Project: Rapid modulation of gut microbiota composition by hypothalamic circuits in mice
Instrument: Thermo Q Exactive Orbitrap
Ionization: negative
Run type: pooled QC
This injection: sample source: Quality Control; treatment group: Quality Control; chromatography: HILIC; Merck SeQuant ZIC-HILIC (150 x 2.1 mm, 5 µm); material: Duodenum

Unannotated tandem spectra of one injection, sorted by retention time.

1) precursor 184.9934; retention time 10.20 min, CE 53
68.9960:853 82.9616:999 91.9885:846 91.9946:598 98.8594:291 101.0256:732

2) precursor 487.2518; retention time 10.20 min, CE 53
64.9876:361 91.9916:538 95.8609:427 129.1047:621 487.2548:999

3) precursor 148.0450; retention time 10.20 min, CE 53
58.8849:868 70.2015:950 72.3409:975 99.3682:999 145.8304:914

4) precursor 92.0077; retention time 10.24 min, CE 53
60.5563:804 69.4181:855 70.0275:999

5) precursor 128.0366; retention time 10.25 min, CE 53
60.2934:158 63.4988:140 64.4874:150 65.7242:152 77.1180:160 91.9912:252 128.0369:999

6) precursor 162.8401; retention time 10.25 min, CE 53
51.2309:70 53.2295:79 55.1863:69 58.9716:71 63.6329:74 65.8266:78 72.3922:90 86.7190:111 86.9307:79 162.8409:999

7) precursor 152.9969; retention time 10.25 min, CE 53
78.9594:999 80.9660:26 91.9918:55 96.9708:29 152.9971:220

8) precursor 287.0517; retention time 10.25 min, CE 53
91.9893:273 111.0216:999 179.0016:142 214.9150:813 270.1439:165

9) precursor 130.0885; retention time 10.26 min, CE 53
56.9764:313 61.9884:999 130.0887:499

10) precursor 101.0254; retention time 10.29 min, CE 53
57.0346:403 84.9515:438 101.0256:999

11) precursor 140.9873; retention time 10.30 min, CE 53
66.7853:369 69.6450:450 69.9460:385 76.9706:789 77.5237:468 84.3205:449 91.9909:999 105.4973:428 112.2634:553 132.6980:498

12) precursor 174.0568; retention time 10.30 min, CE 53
50.9676:293 76.9705:384 101.8493:356 118.8855:418 131.0386:625 144.0467:854 155.9485:999 174.0570:416
